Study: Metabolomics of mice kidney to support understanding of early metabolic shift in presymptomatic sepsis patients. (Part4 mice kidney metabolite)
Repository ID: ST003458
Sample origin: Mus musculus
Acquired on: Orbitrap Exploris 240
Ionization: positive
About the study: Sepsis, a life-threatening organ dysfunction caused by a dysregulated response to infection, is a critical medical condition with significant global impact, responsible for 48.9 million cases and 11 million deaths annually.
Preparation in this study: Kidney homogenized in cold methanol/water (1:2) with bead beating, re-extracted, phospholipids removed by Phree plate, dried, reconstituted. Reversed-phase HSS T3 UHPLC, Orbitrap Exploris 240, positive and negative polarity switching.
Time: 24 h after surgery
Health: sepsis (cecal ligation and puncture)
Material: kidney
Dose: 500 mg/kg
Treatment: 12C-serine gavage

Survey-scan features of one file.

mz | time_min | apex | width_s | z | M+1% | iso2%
192.980 | 1.38 | 5.4e5 | 4 | - | - | -
341.331 | 1.39 | 1.2e6 | 2 | - | - | -
69.137 | 1.39 | 1.2e6 | 3 | - | - | -
191.102 | 1.39 | 9.2e5 | 3 | - | - | -
172.166 | 1.39 | 8.8e5 | 3 | - | - | -
275.135 | 1.39 | 7.1e5 | 3 | - | - | -
111.148 | 1.39 | 6.4e5 | 3 | - | - | -
173.092 | 1.39 | 4.2e5 | 3 | - | - | -
88.076 | 1.39 | 3.3e5 | 7 | - | - | -
288.248 | 1.39 | 2.9e5 | 3 | - | - | -
68.130 | 1.39 | 2.7e5 | 4 | - | - | -
85.028 | 1.40 | 1.4e6 | 3 | - | - | -
163.110 | 1.40 | 1.1e6 | 3 | - | - | -
203.086 | 1.40 | 9.4e5 | 4 | - | - | -
69.045 | 1.40 | 8.3e5 | 5 | - | - | -
279.192 | 1.40 | 4.5e5 | 3 | - | - | -
248.124 | 1.41 | 8.1e5 | 3 | - | - | -
188.176 | 1.41 | 7.5e5 | 3 | - | - | -
245.077 | 1.41 | 3.5e5 | 3 | - | - | -
263.087 | 1.41 | 3.0e5 | 2 | - | - | -
503.294 | 1.43 | 2.8e5 | 2 | - | - | -
76.076 | 1.44 | 1.7e6 | 3 | - | - | -
235.092 | 1.44 | 7.7e5 | 4 | - | - | -
73.969 | 1.44 | 3.4e5 | 29 | - | - | -
304.162 | 1.45 | 1.5e6 | 3 | - | - | -
114.091 | 1.45 | 7.0e5 | 3 | - | - | -
132.102 | 1.45 | 3.7e5 | 4 | - | - | -
337.161 | 1.46 | 1.8e6 | 3 | 1 | 14 | -
244.079 | 1.46 | 1.2e6 | 5 | - | - | -
222.097 | 1.46 | 7.2e5 | 4 | 1 | 12 | -
221.113 | 1.46 | 6.2e5 | 3 | - | - | -
278.128 | 1.46 | 5.9e5 | 3 | - | - | -
205.082 | 1.46 | 4.7e5 | 3 | - | - | -
260.053 | 1.46 | 3.6e5 | 5 | - | - | -
514.172 | 1.47 | 1.8e6 | 3 | 1 | 41 | -
215.995 | 1.47 | 1.4e6 | 3 | - | - | -
204.087 | 1.47 | 1.1e6 | 5 | 1 | 10 | -
285.053 | 1.47 | 1.1e6 | 3 | - | - | -
138.052 | 1.47 | 1.0e6 | 3 | - | - | -
161.092 | 1.47 | 1.0e6 | 3 | - | - | -
399.108 | 1.47 | 9.3e5 | 3 | - | - | -
231.134 | 1.47 | 7.1e5 | 3 | 1 | 12 | -
186.076 | 1.47 | 5.7e5 | 5 | - | - | -
422.098 | 1.47 | 5.3e5 | 2 | - | - | -
445.138 | 1.47 | 4.4e5 | 3 | - | - | -
559.194 | 1.47 | 2.9e5 | 3 | - | - | -
162.076 | 1.47 | 2.5e5 | 3 | - | - | -
137.071 | 1.48 | 1.3e6 | 3 | - | - | -
120.066 | 1.49 | 3.0e5 | 3 | - | - | -
168.087 | 1.50 | 1.1e6 | 3 | - | - | -
236.113 | 1.50 | 1.0e6 | 3 | - | - | -
138.055 | 1.50 | 7.4e5 | 3 | - | - | -
150.076 | 1.50 | 5.9e5 | 3 | - | - | -
218.114 | 1.50 | 3.2e5 | 3 | - | - | -
176.128 | 1.52 | 1.8e6 | 3 | - | - | -
154.059 | 1.52 | 2.9e5 | 3 | - | - | -
120.102 | 1.53 | 1.7e6 | 7 | - | - | -
117.959 | 1.54 | 1.3e6 | 6 | - | - | -
273.119 | 1.54 | 5.4e5 | 3 | - | - | -
192.123 | 1.54 | 2.5e5 | 3 | - | - | -
115.063 | 1.54 | 2.4e5 | 3 | - | - | -
133.074 | 1.55 | 1.8e6 | 3 | 1 | 6 | -
144.102 | 1.55 | 1.6e6 | 2 | - | - | -
134.027 | 1.55 | 1.1e6 | 2 | - | - | -
218.150 | 1.55 | 9.6e5 | 2 | - | - | -
252.163 | 1.55 | 5.7e5 | 2 | - | - | -
162.956 | 1.55 | 4.5e5 | 3 | - | - | -
194.048 | 1.55 | 4.5e5 | 3 | - | - | -
218.114 | 1.55 | 4.4e5 | 3 | - | - | -
232.001 | 1.55 | 4.2e5 | 3 | - | - | -
102.055 | 1.55 | 4.0e5 | 3 | - | - | -
88.022 | 1.55 | 3.7e5 | 3 | - | - | -
203.103 | 1.55 | 3.6e5 | 3 | - | - | -
187.071 | 1.55 | 3.5e5 | 3 | - | - | -
202.137 | 1.55 | 3.3e5 | 2 | - | - | -
297.145 | 1.55 | 3.0e5 | 2 | - | - | -
305.146 | 1.55 | 2.9e5 | 2 | - | - | -
130.086 | 1.55 | 2.9e5 | 4 | - | - | -
163.940 | 1.55 | 2.5e5 | 3 | - | - | -
219.098 | 1.56 | 1.8e6 | 2 | - | - | -
249.108 | 1.56 | 1.4e6 | 3 | - | - | -
191.103 | 1.56 | 1.4e6 | 3 | - | - | -
201.087 | 1.56 | 1.3e6 | 3 | - | - | -
347.229 | 1.56 | 6.4e5 | 3 | - | - | -
148.060 | 1.56 | 5.7e5 | 3 | - | - | -
276.119 | 1.56 | 5.5e5 | 3 | - | - | -
84.044 | 1.56 | 2.9e5 | 8 | - | - | -
220.118 | 1.56 | 2.7e5 | 3 | - | - | -
74.096 | 1.56 | 2.4e5 | 16 | - | - | -
292.103 | 1.57 | 5.6e5 | 3 | 1 | 14 | -
210.061 | 1.57 | 3.7e5 | 4 | - | - | -
260.197 | 1.57 | 2.5e5 | 3 | - | - | -
255.145 | 1.58 | 1.3e6 | 3 | 1 | 13 | -
152.071 | 1.58 | 1.0e6 | 3 | 1 | 9 | -
244.129 | 1.58 | 5.7e5 | 3 | - | - | -
102.091 | 1.60 | 7.0e5 | 3 | - | - | -
193.064 | 1.60 | 3.3e5 | 4 | - | - | -
459.184 | 1.62 | 1.5e6 | 2 | 1 | 20 | -
277.103 | 1.62 | 1.0e6 | 4 | 1 | 11 | -
222.112 | 1.62 | 8.7e5 | 15 | 1 | 15 | -
259.092 | 1.62 | 8.1e5 | 4 | 1 | 12 | -
521.106 | 1.62 | 6.0e5 | 3 | 1 | 21 | 51
252.078 | 1.62 | 4.4e5 | 3 | - | - | -
132.102 | 1.62 | 3.6e5 | 4 | - | - | -
80.049 | 1.62 | 3.3e5 | 8 | - | - | -
171.076 | 1.63 | 2.7e5 | 4 | - | - | -
116.107 | 1.66 | 3.4e5 | 4 | - | - | -
175.108 | 1.66 | 2.5e5 | 4 | - | - | -
217.118 | 1.67 | 9.6e5 | 4 | 1 | 10 | -
217.068 | 1.68 | 5.2e5 | 4 | 1 | 7 | -
69.045 | 1.68 | 4.6e5 | 6 | - | - | -
288.228 | 1.68 | 3.6e5 | 4 | 1 | 15 | -
163.060 | 1.68 | 2.9e5 | 4 | - | - | -
375.224 | 1.69 | 2.6e5 | 4 | 1 | 17 | -
188.115 | 1.70 | 3.6e5 | 4 | 2 | 23 | -
194.048 | 1.70 | 2.5e5 | 4 | - | - | -
74.096 | 1.72 | 1.8e6 | 4 | 1 | 5 | -
248.113 | 1.73 | 6.4e5 | 4 | 1 | 8 | -
89.964 | 1.73 | 5.5e5 | 13 | 1 | 2 | -
248.160 | 1.73 | 2.9e5 | 4 | - | - | -
117.959 | 1.74 | 1.4e6 | 4 | 1 | 2 | -
73.969 | 1.74 | 3.2e5 | 18 | - | - | -
116.071 | 1.75 | 8.0e5 | 8 | - | - | -
204.147 | 1.75 | 5.6e5 | 4 | - | - | -
69.045 | 1.75 | 5.4e5 | 5 | 1 | 5 | -
302.067 | 1.75 | 3.9e5 | 4 | - | - | -
127.073 | 1.75 | 2.6e5 | 4 | - | - | -
144.048 | 1.77 | 4.0e5 | 3 | - | - | -
176.139 | 1.78 | 6.4e5 | 3 | - | - | -
117.066 | 1.78 | 3.1e5 | 3 | - | - | -
171.076 | 1.78 | 2.7e5 | 3 | - | - | -
179.128 | 1.78 | 2.5e5 | 14 | 2 | 28 | -
232.129 | 1.79 | 1.7e6 | 3 | 1 | 9 | -
173.092 | 1.79 | 6.3e5 | 3 | - | - | -
317.193 | 1.79 | 3.0e5 | 3 | 1 | 13 | -
375.710 | 1.80 | 1.3e6 | 3 | 2 | 37 | -
278.117 | 1.80 | 3.1e5 | 3 | - | - | -
259.668 | 1.80 | 3.0e5 | 3 | - | - | -
229.118 | 1.81 | 1.8e6 | 3 | 1 | 11 | -
399.145 | 1.81 | 1.2e6 | 3 | 1 | 18 | -
324.059 | 1.82 | 7.8e5 | 3 | 1 | 18 | -
255.098 | 1.82 | 6.3e5 | 3 | 1 | 16 | -
123.055 | 1.82 | 5.1e5 | 5 | 1 | 7 | -
235.119 | 1.82 | 2.9e5 | 3 | - | - | -
119.090 | 1.83 | 1.8e6 | 4 | 1 | 3 | -
406.163 | 1.83 | 1.2e6 | 3 | 1 | 18 | -
289.085 | 1.83 | 1.2e6 | 3 | 1 | 10 | 15
218.011 | 1.83 | 1.1e6 | 4 | 1 | 6 | 9
160.133 | 1.83 | 1.0e6 | 3 | 1 | 8 | -
405.156 | 1.83 | 7.7e5 | 3 | - | - | -
693.233 | 1.83 | 5.0e5 | 3 | - | - | -
694.239 | 1.83 | 4.1e5 | 3 | 1 | 35 | -
522.235 | 1.83 | 4.0e5 | 3 | 1 | 22 | -
577.162 | 1.83 | 3.6e5 | 3 | 1 | 34 | -
335.090 | 1.83 | 3.1e5 | 3 | - | - | -
460.083 | 1.83 | 3.0e5 | 3 | 2 | 67 | -
176.165 | 1.85 | 3.4e5 | 3 | - | - | -
177.087 | 1.86 | 2.0e6 | 3 | 1 | 7 | -
104.107 | 1.87 | 9.3e5 | 13 | - | - | -
104.071 | 1.87 | 8.5e5 | 3 | - | - | -
287.117 | 1.87 | 7.4e5 | 3 | - | - | -
80.049 | 1.88 | 1.7e6 | 13 | 1 | 5 | -
222.112 | 1.88 | 9.7e5 | 5 | 1 | 12 | 6
358.113 | 1.88 | 4.5e5 | 3 | - | - | -
347.204 | 1.88 | 3.1e5 | 3 | - | - | -
245.113 | 1.89 | 1.0e6 | 3 | 1 | 12 | -
256.275 | 1.89 | 6.3e5 | 3 | - | - | -
207.098 | 1.89 | 5.5e5 | 3 | - | - | -
255.145 | 1.89 | 3.7e5 | 3 | - | - | -
244.112 | 1.89 | 3.2e5 | 2 | - | - | -
167.091 | 1.89 | 2.8e5 | 18 | 1 | 9 | -
140.143 | 1.89 | 2.7e5 | 3 | - | - | -
173.165 | 1.89 | 2.5e5 | 3 | - | - | -
395.411 | 1.89 | 2.4e5 | 2 | - | - | -
261.145 | 1.90 | 4.2e5 | 3 | - | - | -
185.128 | 1.90 | 3.0e5 | 8 | 2 | 17 | -
369.250 | 1.90 | 2.8e5 | 8 | 1 | 21 | -
346.209 | 1.90 | 2.7e5 | 3 | - | - | -
180.069 | 1.90 | 2.7e5 | 3 | - | - | -
241.130 | 1.91 | 5.0e5 | 3 | - | - | -
84.044 | 1.93 | 1.4e6 | 3 | 1 | 4 | -
145.050 | 1.94 | 8.3e5 | 4 | 1 | 7 | -
289.187 | 1.95 | 1.1e6 | 4 | 1 | 12 | -
173.092 | 1.95 | 1.0e6 | 5 | 1 | 8 | -
76.039 | 1.95 | 3.5e5 | 4 | - | - | -
335.135 | 1.95 | 3.4e5 | 4 | - | - | -
246.181 | 1.96 | 1.5e6 | 3 | 1 | 11 | -
203.103 | 1.96 | 3.3e5 | 13 | 1 | 11 | -
276.167 | 1.97 | 1.4e6 | 3 | 1 | 10 | -
217.068 | 1.97 | 8.8e5 | 4 | 1 | 7 | -
212.113 | 1.97 | 5.9e5 | 4 | 1 | 7 | -
89.964 | 1.98 | 4.5e5 | 6 | - | - | -
272.172 | 2.00 | 1.3e6 | 4 | 1 | 10 | -
132.958 | 2.00 | 2.6e5 | 40 | - | - | -
130.086 | 2.01 | 5.0e5 | 2 | 1 | 5 | -
73.969 | 2.01 | 3.1e5 | 8 | - | - | -
259.092 | 2.02 | 3.2e5 | 4 | - | - | -
360.142 | 2.03 | 3.3e5 | 4 | 1 | 13 | -
144.065 | 2.04 | 3.6e5 | 2 | - | - | -
69.045 | 2.06 | 3.8e5 | 10 | - | - | -
